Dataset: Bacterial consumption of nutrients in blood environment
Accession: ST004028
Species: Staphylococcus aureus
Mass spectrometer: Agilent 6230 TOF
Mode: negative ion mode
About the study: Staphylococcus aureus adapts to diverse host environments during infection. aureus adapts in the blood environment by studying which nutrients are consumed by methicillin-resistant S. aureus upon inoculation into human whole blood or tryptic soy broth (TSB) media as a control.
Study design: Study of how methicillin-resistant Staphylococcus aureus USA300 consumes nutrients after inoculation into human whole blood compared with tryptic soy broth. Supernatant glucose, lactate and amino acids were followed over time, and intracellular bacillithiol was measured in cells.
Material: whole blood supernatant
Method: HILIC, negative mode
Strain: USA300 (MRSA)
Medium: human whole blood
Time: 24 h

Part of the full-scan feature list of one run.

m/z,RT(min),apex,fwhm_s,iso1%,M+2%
360.915,13.03,8.0e3,37,-,-
190.954,13.03,7.4e3,17,-,-
366.913,13.03,6.1e3,8,-,-
1037.991,13.04,9.6e3,5,-,-
482.861,13.04,7.4e3,13,-,-
232.940,13.06,1.4e4,13,-,-
456.859,13.08,6.7e3,30,-,-
462.872,13.08,6.1e3,33,-,-
178.959,13.09,1.5e4,11,-,-
137.004,13.09,9.0e3,23,-,-
178.842,13.09,7.0e3,151,-,-
416.900,13.09,7.0e3,67,-,-
175.967,13.11,7.9e3,16,-,-
235.033,13.13,7.0e3,69,-,-
111.866,13.14,1.1e4,6,-,-
196.951,13.14,9.6e3,17,-,-
216.949,13.14,8.8e3,15,-,-
205.959,13.14,7.4e3,126,-,-
194.963,13.18,1.9e4,10,-,-
400.903,13.18,8.4e3,48,-,-
1038.003,13.18,7.7e3,8,-,-
144.924,13.19,1.2e4,79,-,-
410.892,13.21,8.5e3,23,-,-
364.918,13.23,6.1e3,14,-,-
322.915,13.23,6.0e3,39,-,-
212.963,13.24,1.9e4,160,-,-
194.960,13.24,1.8e4,5,-,-
232.935,13.24,1.4e4,19,-,-
338.907,13.24,6.0e3,8,-,-
318.922,13.26,8.1e3,37,-,-
217.021,13.26,6.4e3,18,-,-
111.870,13.28,1.3e4,8,-,-
474.859,13.28,6.3e3,49,-,-
430.868,13.28,6.1e3,50,-,-
370.897,13.28,6.0e3,11,-,-
175.970,13.29,7.7e3,13,-,-
342.925,13.29,7.4e3,14,-,-
171.064,13.29,7.3e3,70,-,-
402.898,13.29,7.0e3,11,-,-
324.924,13.31,1.1e4,25,-,-
234.914,13.31,6.8e3,12,-,-
252.943,13.34,7.8e3,31,-,-
350.923,13.34,7.2e3,17,-,-
474.865,13.34,6.7e3,16,-,-
326.914,13.36,8.6e3,30,-,-
476.855,13.36,6.9e3,80,-,-
175.966,13.39,7.3e3,9,-,-
1021.633,13.41,1.2e4,17,-,-
374.909,13.41,8.6e3,52,-,-
137.005,13.41,8.2e3,37,-,-
408.897,13.41,7.4e3,10,-,-
1022.578,13.44,8.2e3,9,-,-
216.945,13.44,7.9e3,28,-,-
514.862,13.44,6.1e3,15,-,-
281.006,13.46,1.0e4,39,-,-
364.917,13.46,7.3e3,10,-,-
346.901,13.46,6.0e3,46,-,-
211.968,13.48,1.2e4,136,-,-
266.938,13.49,8.7e3,9,-,-
262.919,13.51,7.2e3,5,-,-
550.845,13.51,6.2e3,13,-,-
302.914,13.53,8.9e3,50,-,-
273.950,13.53,7.1e3,37,-,-
466.868,13.53,6.3e3,24,-,-
175.970,13.54,7.0e3,23,-,-
194.955,13.58,2.2e4,19,-,-
209.971,13.58,2.0e4,162,-,-
111.873,13.58,1.2e4,8,-,-
400.903,13.58,7.3e3,10,-,-
160.969,13.59,7.8e3,9,-,-
368.898,13.59,7.5e3,75,-,-
250.956,13.61,1.0e4,37,-,-
1038.004,13.63,9.7e3,42,-,-
63.987,13.64,7.0e3,54,-,-
194.969,13.68,2.1e4,13,-,-
258.923,13.69,7.9e3,19,-,-
324.919,13.69,6.6e3,8,-,-
196.949,13.74,1.1e4,127,-,-
240.943,13.76,7.0e3,18,-,-
262.923,13.76,6.9e3,33,-,-
1021.647,13.78,1.2e4,6,-,-
220.958,13.78,1.2e4,102,-,-
127.987,13.78,7.9e3,59,-,-
398.897,13.79,6.3e3,18,-,-
342.992,13.79,6.0e3,16,-,-
400.902,13.83,6.3e3,16,-,-
370.895,13.83,6.2e3,23,-,-
63.987,13.83,6.0e3,11,-,-
326.910,13.84,8.4e3,53,-,-
430.866,13.84,7.1e3,104,-,-
374.902,13.84,6.8e3,13,-,-
281.938,13.86,6.2e3,41,-,-
338.905,13.86,6.1e3,40,-,-
137.006,13.88,8.6e3,39,-,-
284.933,13.91,8.7e3,21,-,-
374.910,13.94,7.1e3,15,-,-
234.911,13.94,5.9e3,12,-,-
290.937,13.96,1.0e4,37,-,-
392.894,13.96,7.5e3,25,-,-
296.939,13.98,7.0e3,24,-,-
436.876,13.98,6.7e3,120,-,-
128.966,14.01,1.8e4,83,-,-
90.135,14.01,1.5e4,7,-,-
388.885,14.01,6.3e3,17,-,-
186.922,14.03,6.0e3,9,-,-
192.970,14.04,2.6e4,78,-,-
98.967,14.04,1.0e4,167,-,-
482.865,14.04,7.9e3,97,-,-
370.897,14.06,6.3e3,16,-,-
206.966,14.08,6.2e3,10,-,-
157.976,14.09,1.3e4,192,-,-
186.971,14.09,1.1e4,87,-,-
258.922,14.09,7.3e3,19,-,-
392.897,14.09,7.2e3,5,-,-
294.948,14.09,6.7e3,18,-,-
160.973,14.13,8.7e3,39,-,-
232.925,14.14,1.7e4,43,-,-
217.020,14.14,7.9e3,154,-,-
324.924,14.14,6.7e3,9,-,-
216.939,14.16,8.6e3,32,-,-
1021.654,14.18,1.2e4,6,-,-
400.901,14.18,6.7e3,9,-,-
250.961,14.19,9.9e3,11,-,-
266.955,14.19,5.9e3,8,-,-
392.892,14.21,6.7e3,6,-,-
368.894,14.21,6.5e3,7,-,-
498.841,14.21,6.2e3,33,-,-
216.942,14.24,8.3e3,5,-,-
1022.578,14.28,8.7e3,11,-,-
370.897,14.28,6.3e3,23,-,-
194.935,14.29,2.3e4,28,-,-
262.927,14.29,6.0e3,12,-,-
284.933,14.33,8.3e3,21,-,-
340.920,14.33,7.0e3,42,-,-
294.948,14.33,6.5e3,10,-,-
250.958,14.34,8.5e3,11,-,-
135.970,14.34,8.1e3,148,-,-
193.942,14.34,8.0e3,39,-,-
175.964,14.34,6.9e3,6,-,-
302.914,14.34,6.6e3,6,-,-
194.970,14.36,2.3e4,28,-,-
240.938,14.36,7.5e3,16,-,-
235.033,14.36,6.7e3,32,-,-
346.902,14.38,6.1e3,25,-,-
394.902,14.43,7.6e3,9,-,-
324.913,14.43,6.5e3,8,-,-
456.861,14.43,6.0e3,76,-,-
258.923,14.44,8.2e3,39,-,-
1038.013,14.44,8.2e3,7,-,-
400.901,14.44,7.3e3,51,-,-
338.904,14.44,6.5e3,31,-,-
308.926,14.44,6.4e3,8,-,-
294.891,14.44,6.4e3,35,-,-
550.848,14.46,5.9e3,11,-,-
374.908,14.48,7.8e3,20,-,-
296.939,14.48,7.2e3,9,-,-
550.838,14.48,6.0e3,12,-,-
232.925,14.49,1.8e4,25,-,-
290.940,14.49,8.4e3,6,-,-
190.931,14.49,6.3e3,9,-,-
193.940,14.51,6.9e3,22,-,-
171.064,14.51,6.6e3,26,-,-
63.988,14.53,7.3e3,53,-,-
181.975,14.53,6.1e3,17,-,-
90.140,14.54,1.5e4,23,-,-
175.969,14.54,7.0e3,13,-,-
656.869,14.54,6.7e3,9,-,-
231.955,14.56,6.9e3,45,-,-
308.923,14.56,6.4e3,7,-,-
398.900,14.56,6.1e3,28,-,-
192.973,14.58,2.5e4,11,-,-
190.934,14.59,6.1e3,29,-,-
290.936,14.61,8.7e3,19,-,-
262.925,14.61,6.5e3,47,-,-
128.968,14.63,1.4e4,21,-,-
446.887,14.63,6.3e3,24,-,-
194.956,14.64,2.2e4,8,-,-
111.870,14.64,1.2e4,6,-,-
240.940,14.64,5.9e3,7,-,-
168.980,14.66,7.2e3,24,-,-
346.901,14.66,6.0e3,31,-,-
194.935,14.68,2.2e4,16,-,-
342.993,14.68,7.1e3,85,-,-
162.839,14.68,6.0e3,25,-,-
216.937,14.69,1.0e4,33,-,-
284.937,14.71,6.6e3,7,-,-
514.856,14.71,6.2e3,7,-,-
508.862,14.73,6.4e3,35,-,-
370.895,14.73,6.1e3,6,-,-
306.925,14.74,7.6e3,11,-,-
175.968,14.74,6.5e3,9,-,-
290.940,14.78,9.1e3,12,-,-
524.836,14.78,6.1e3,23,-,-
959.992,14.79,6.5e3,66,-,-
1023.576,14.79,6.1e3,7,-,-
362.905,14.81,7.3e3,11,-,-
231.953,14.81,6.8e3,10,-,-
294.890,14.83,7.6e3,18,-,-
111.868,14.84,1.3e4,9,-,-
137.004,14.88,7.5e3,39,-,-
222.951,14.91,7.2e3,4,-,-
374.908,14.91,6.8e3,17,-,-
550.850,14.93,6.0e3,8,-,-
240.937,14.94,7.4e3,27,-,-
198.964,14.96,1.1e4,293,-,-
192.968,14.98,2.3e4,6,-,-
368.897,14.98,8.6e3,52,-,-
190.931,14.98,6.1e3,14,-,-
171.064,15.03,6.8e3,38,-,-
235.032,15.09,7.5e3,83,-,-
160.841,15.09,6.0e3,113,-,-
90.138,15.11,1.5e4,19,-,-
157.008,15.11,1.5e4,168,-,-
296.941,15.11,7.7e3,9,-,-
294.890,15.11,6.9e3,24,-,-
190.931,15.11,6.5e3,5,-,-
306.928,15.13,8.6e3,25,-,-
160.970,15.13,7.4e3,11,-,-
446.890,15.13,6.4e3,8,-,-
182.030,15.16,3.3e4,161,-,-
231.954,15.16,7.3e3,20,-,-
262.922,15.16,6.8e3,5,-,-
340.919,15.16,6.6e3,21,-,-
248.039,15.18,5.9e3,57,-,-
1021.639,15.19,1.3e4,6,-,-
190.935,15.19,6.1e3,10,-,-
258.922,15.23,7.2e3,17,-,-
656.873,15.24,7.6e3,19,-,-
498.843,15.26,6.0e3,9,-,-
290.936,15.28,8.4e3,29,-,-
338.901,15.28,6.1e3,21,-,-
262.926,15.28,5.9e3,4,-,-
432.872,15.29,6.0e3,5,-,-
160.974,15.31,7.9e3,52,-,-
211.969,15.33,8.0e3,15,-,-
294.948,15.34,6.7e3,29,-,-
446.876,15.34,6.3e3,6,-,-
186.970,15.38,8.6e3,11,-,-
175.967,15.38,6.8e3,11,-,-
262.921,15.38,6.2e3,7,-,-
258.925,15.39,6.1e3,4,-,-
240.938,15.41,6.2e3,10,-,-
63.985,15.43,6.1e3,87,-,-
196.949,15.44,1.1e4,8,-,-
90.138,15.46,1.5e4,13,-,-
368.894,15.48,8.6e3,19,-,-
656.881,15.48,7.6e3,111,-,-
959.997,15.48,6.5e3,103,-,-
366.915,15.51,7.3e3,15,-,-
1021.644,15.53,1.2e4,13,-,-
205.960,15.53,6.3e3,8,-,-
196.953,15.56,1.1e4,15,-,-
148.951,15.56,1.1e4,182,-,-
206.959,15.56,6.0e3,12,-,-
310.929,15.58,2.9e4,275,-,-
175.965,15.58,7.8e3,34,-,-
482.861,15.59,7.0e3,21,-,-
474.860,15.59,6.4e3,31,-,-
294.947,15.61,8.8e3,14,-,-
294.891,15.61,8.2e3,15,-,-
498.845,15.61,6.5e3,11,-,-
424.892,15.61,6.2e3,24,-,-
300.911,15.63,1.1e4,47,-,-
190.929,15.63,8.2e3,14,-,-
476.856,15.63,7.5e3,71,-,-
508.861,15.63,6.7e3,47,-,-
340.920,15.63,6.6e3,15,-,-
528.842,15.63,6.5e3,25,-,-
500.852,15.63,6.5e3,56,-,-
416.891,15.63,6.4e3,18,-,-
414.884,15.64,1.1e4,246,-,-
240.935,15.64,7.5e3,8,-,-
284.934,15.64,7.0e3,11,-,-
498.838,15.64,6.5e3,41,-,-
524.836,15.64,6.4e3,14,-,-
258.918,15.66,9.5e3,10,-,-
306.929,15.66,8.5e3,14,-,-
434.870,15.66,7.2e3,32,-,-
400.899,15.68,7.4e3,51,-,-
262.927,15.68,7.0e3,20,-,-
446.880,15.68,6.6e3,9,-,-
240.930,15.69,7.5e3,15,-,-
1037.999,15.71,8.2e3,14,-,-
460.870,15.71,7.5e3,33,-,-
231.955,15.71,7.4e3,95,-,-
160.974,15.73,1.0e4,22,-,-
236.945,15.73,7.1e3,11,-,-
322.918,15.74,7.5e3,15,-,-
484.871,15.74,7.2e3,29,-,-
550.846,15.74,6.1e3,45,-,-
374.907,15.76,9.3e3,47,-,-
362.879,15.78,1.2e4,33,-,-
422.870,15.78,6.0e3,22,-,-
430.865,15.79,1.1e4,26,-,-
522.835,15.79,7.5e3,29,-,-
196.950,15.83,1.1e4,8,-,-
352.916,15.83,6.5e3,10,-,-
462.853,15.83,6.3e3,12,-,-
452.861,15.84,7.6e3,38,-,-
318.930,15.84,7.0e3,21,-,-
454.859,15.84,6.2e3,16,-,-
113.615,15.86,7.1e3,7,-,-
506.865,15.86,6.5e3,8,-,-
262.930,15.88,8.2e3,20,-,-
312.907,15.89,7.6e3,33,-,-
128.966,15.94,1.8e4,38,-,-
274.950,15.94,1.3e4,12,-,-
212.956,15.94,1.2e4,26,-,-
111.862,15.94,1.1e4,7,-,-
291.000,15.94,7.1e3,11,-,-
338.906,15.94,6.9e3,11,-,-
456.870,15.94,6.0e3,21,-,-
209.959,15.96,1.9e4,12,-,-
90.132,15.98,1.4e4,10,-,-
308.924,15.98,7.4e3,91,-,-
354.918,15.98,7.3e3,11,-,-
217.019,15.99,8.1e3,94,-,-
351.928,15.99,6.8e3,19,-,-
454.863,15.99,6.5e3,14,-,-
195.938,16.01,7.4e3,10,-,-
360.892,16.01,6.3e3,21,-,-
236.945,16.03,7.3e3,10,-,-
352.912,16.03,7.0e3,14,-,-
338.900,16.06,6.9e3,30,-,-
436.878,16.06,6.8e3,11,-,-
424.894,16.06,6.6e3,11,-,-
111.867,16.08,1.1e4,11,-,-
532.831,16.08,7.4e3,32,-,-
398.900,16.08,7.4e3,51,-,-
396.906,16.08,6.5e3,24,-,-
252.938,16.08,6.4e3,10,-,-
1038.003,16.09,8.8e3,16,-,-
474.873,16.09,6.3e3,30,-,-
438.879,16.11,9.6e3,46,-,-
466.874,16.11,7.2e3,37,-,-
484.869,16.11,6.5e3,7,-,-
240.932,16.13,1.1e4,31,-,-
346.911,16.13,1.0e4,16,-,-
289.942,16.13,1.0e4,39,-,-
206.960,16.13,8.1e3,26,-,-
354.913,16.13,7.2e3,7,-,-
155.006,16.14,2.9e4,29,-,-
308.927,16.14,8.4e3,10,-,-
506.862,16.14,8.0e3,21,-,-
544.835,16.14,7.4e3,241,-,-
335.931,16.14,6.7e3,25,-,-
315.925,16.14,6.0e3,99,-,-
388.885,16.16,1.0e4,294,-,-
190.932,16.16,8.4e3,45,-,-
90.136,16.17,1.4e4,13,-,-
262.928,16.17,9.1e3,28,-,-
276.924,16.17,6.1e3,31,-,-
252.935,16.17,6.0e3,5,-,-
175.964,16.19,6.7e3,13,-,-
128.969,16.21,1.6e4,100,-,-
1021.638,16.21,1.1e4,5,-,-
470.871,16.21,7.8e3,26,-,-
250.962,16.22,1.2e4,146,-,-
352.918,16.22,9.3e3,13,-,-
160.973,16.24,9.6e3,37,-,-
284.942,16.24,9.5e3,54,-,-
490.877,16.24,9.4e3,30,-,-
294.946,16.24,7.5e3,18,-,-
534.845,16.24,6.0e3,12,-,-
466.868,16.26,7.2e3,20,-,-
532.835,16.26,6.4e3,30,-,-
500.846,16.26,6.2e3,21,-,-
362.934,16.27,8.5e3,25,-,-
444.885,16.27,8.3e3,17,-,-
474.880,16.27,8.0e3,23,-,-
407.900,16.27,6.9e3,99,-,-
276.928,16.27,6.5e3,15,-,-
358.911,16.27,6.2e3,14,-,-
294.902,16.29,8.3e3,10,-,-
444.881,16.29,8.1e3,12,-,-
308.925,16.29,7.7e3,15,-,-
422.863,16.29,7.0e3,45,-,-
290.932,16.31,9.8e3,5,-,-
460.865,16.31,6.7e3,20,-,-
482.858,16.31,6.1e3,32,-,-
116.927,16.31,5.9e3,49,-,-
212.954,16.32,1.3e4,24,-,-
462.851,16.32,7.0e3,8,-,-
252.933,16.32,6.8e3,9,-,-
1021.598,16.34,1.2e4,13,-,-
1022.563,16.34,8.5e3,10,-,-
486.869,16.34,7.7e3,49,-,-
116.955,16.34,7.0e3,68,-,-
454.863,16.34,7.0e3,11,-,-
446.867,16.34,6.4e3,11,-,-
209.969,16.36,1.8e4,26,-,-
90.138,16.36,1.3e4,9,-,-
289.942,16.36,9.9e3,28,-,-
318.935,16.36,8.3e3,14,-,-
217.017,16.36,6.4e3,9,-,-
205.961,16.37,8.1e3,231,-,-
470.875,16.37,7.5e3,8,-,-
159.979,16.39,1.0e4,35,-,-
456.874,16.39,7.0e3,13,-,-
396.907,16.41,8.6e3,13,-,-
